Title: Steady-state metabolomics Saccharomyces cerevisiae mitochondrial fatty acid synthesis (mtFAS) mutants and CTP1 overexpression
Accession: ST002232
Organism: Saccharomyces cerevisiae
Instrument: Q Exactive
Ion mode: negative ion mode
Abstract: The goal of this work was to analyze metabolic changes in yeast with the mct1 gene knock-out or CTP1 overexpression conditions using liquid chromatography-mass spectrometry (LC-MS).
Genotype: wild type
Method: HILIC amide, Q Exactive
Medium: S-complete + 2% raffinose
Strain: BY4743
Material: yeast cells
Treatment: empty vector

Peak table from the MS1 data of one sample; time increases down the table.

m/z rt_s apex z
83.025 432 7.3e6 -
91.030 432 5.9e6 -
122.036 432 4.9e6 -
134.036 432 4.8e6 -
148.052 432 4.7e6 -
132.057 432 4.5e6 -
136.052 432 4.1e6 -
95.025 432 3.6e6 -
124.052 432 3.4e6 -
120.057 432 3.2e6 -
107.025 432 3.2e6 -
125.036 432 2.9e6 -
145.052 432 2.9e6 -
158.082 433 8.1e6 1
282.084 433 7.3e6 -
85.004 433 4.3e6 -
113.036 433 4.1e6 -
116.929 433 3.8e6 -
98.025 434 3.4e6 -
282.084 434 1.1e7 1
157.026 435 9.1e6 1
215.033 435 8.3e6 1
158.082 435 8.2e6 -
179.056 435 6.6e6 1
308.098 435 5.5e6 1
89.025 435 4.8e6 -
113.025 435 3.2e6 -
367.105 435 7.5e6 1
113.036 435 7.1e6 -
116.929 435 4.7e6 -
134.895 435 3.6e6 -
282.084 437 8.8e6 -
215.033 438 5.2e6 -
89.025 438 3.4e6 -
215.033 440 1.7e7 -
179.056 440 1.5e7 -
113.025 440 7.7e6 -
71.014 440 6.8e6 -
217.030 440 5.4e6 -
101.025 440 3.4e6 -
111.020 440 3.2e6 -
143.035 440 3.2e6 -
161.046 440 3.0e6 -
134.895 440 1.2e7 -
175.061 440 8.2e6 1
116.929 440 6.2e6 -
136.892 440 4.1e6 -
366.109 440 1.2e7 -
278.981 440 1.2e7 -
242.960 440 5.7e6 -
209.950 440 4.7e6 -
219.077 441 6.2e6 1
215.033 442 7.7e6 -
113.025 442 3.9e6 -
157.026 442 1.2e7 -
116.929 442 5.6e6 -
89.025 442 5.1e6 -
219.077 443 6.1e6 -
113.025 443 1.5e7 1
71.014 443 1.2e7 -
116.929 443 8.4e6 -
101.025 443 7.3e6 -
143.035 443 6.8e6 -
161.046 443 5.0e6 -
87.009 443 4.5e6 -
85.030 443 4.1e6 -
111.020 443 4.1e6 -
98.025 443 3.0e6 -
199.038 444 1.1e7 1
227.961 444 9.0e6 -
175.061 444 8.8e6 1
94.981 444 8.2e6 -
89.025 444 6.5e6 -
134.895 444 5.9e6 -
278.981 444 5.0e6 1
328.107 444 3.6e6 1
217.030 444 9.5e6 -
119.035 444 3.4e6 -
113.036 446 1.0e7 -
87.009 446 5.5e6 -
111.020 446 3.2e6 -
215.033 446 1.5e7 -
157.026 446 1.3e7 -
71.014 446 1.2e7 -
94.981 446 1.2e7 -
143.035 446 6.4e6 -
85.030 446 5.4e6 1
161.046 446 5.4e6 -
164.072 446 4.1e6 -
175.061 446 4.0e6 -
85.005 446 3.3e6 -
98.025 446 3.1e6 1
119.035 446 3.0e6 -
219.077 446 2.9e6 -
71.014 447 1.2e7 -
113.025 447 1.7e7 -
101.025 447 1.0e7 1
113.036 448 5.1e6 -
199.038 449 1.3e7 -
130.092 449 6.5e6 -
187.073 449 3.4e6 1
279.060 449 3.0e6 1
328.107 450 1.6e7 1
217.030 450 5.5e6 -
157.026 450 4.6e6 -
367.105 450 1.7e7 1
116.929 450 9.9e6 -
227.961 450 7.0e6 -
278.981 450 6.5e6 1
366.109 450 4.5e6 -
101.025 450 4.3e6 -
79.957 450 3.0e6 -
242.960 450 2.9e6 -
101.025 451 9.8e6 -
164.039 451 3.8e6 -
98.025 451 3.1e6 -
143.035 451 9.1e6 1
161.046 451 8.8e6 1
85.030 451 8.1e6 -
309.102 451 7.9e6 -
119.035 451 4.6e6 -
130.092 451 4.0e6 -
131.035 451 3.9e6 1
89.025 453 1.1e7 1
328.107 454 1.3e7 1
215.033 454 1.1e7 -
143.035 454 8.4e6 -
161.046 454 7.0e6 1
119.035 454 4.0e6 -
130.092 454 3.7e6 -
217.030 454 3.7e6 -
131.035 454 3.0e6 -
116.929 454 1.6e7 -
366.109 454 8.1e6 -
175.061 454 6.6e6 -
187.073 454 4.9e6 -
79.957 454 4.1e6 -
129.033 454 3.4e6 -
113.036 454 3.3e6 -
96.960 454 3.0e6 -
117.020 455 5.5e6 1
215.033 455 1.5e7 -
83.025 456 4.7e6 -
75.009 456 4.1e6 -
98.025 456 3.9e6 -
215.033 456 1.3e7 -
101.025 456 1.2e7 -
85.030 456 1.1e7 -
87.009 456 1.1e7 -
328.107 456 7.5e6 -
217.030 456 4.3e6 -
95.014 456 3.8e6 1
99.009 456 3.0e6 -
367.105 457 6.8e6 1
309.102 457 5.9e6 1
116.929 457 5.0e6 -
227.961 457 3.0e6 -
71.014 458 1.8e7 -
215.033 458 1.0e7 -
85.030 458 9.2e6 1
101.025 458 8.4e6 -
143.035 458 7.3e6 -
161.046 458 6.6e6 -
95.014 458 3.3e6 -
89.025 459 1.4e7 -
179.056 459 1.3e7 -
116.929 459 5.3e6 -
161.046 459 4.9e6 -
148.044 459 1.6e7 -
71.014 459 1.4e7 -
101.025 459 9.9e6 1
143.035 459 7.6e6 -
328.107 459 3.4e6 -
279.060 460 4.7e6 1
248.078 460 3.2e6 1
129.039 460 1.6e7 1
367.105 460 9.1e6 1
87.009 461 1.0e7 1
85.030 461 8.8e6 -
75.009 461 5.3e6 -
98.025 461 4.4e6 1
117.020 461 4.0e6 1
91.030 461 3.8e6 -
99.009 461 3.6e6 1
95.014 461 3.0e6 -
101.025 462 1.3e7 1
143.035 462 9.3e6 1
94.981 462 5.8e6 -
116.929 462 6.4e6 -
148.044 463 1.7e7 1
85.030 463 1.0e7 -
161.046 463 1.0e7 1
119.035 463 5.0e6 -
328.107 463 4.5e6 1
131.035 463 4.3e6 -
340.125 464 5.1e6 1
248.077 464 3.5e6 -
187.109 464 3.1e6 -
217.030 466 1.5e7 -
85.030 466 6.0e6 -
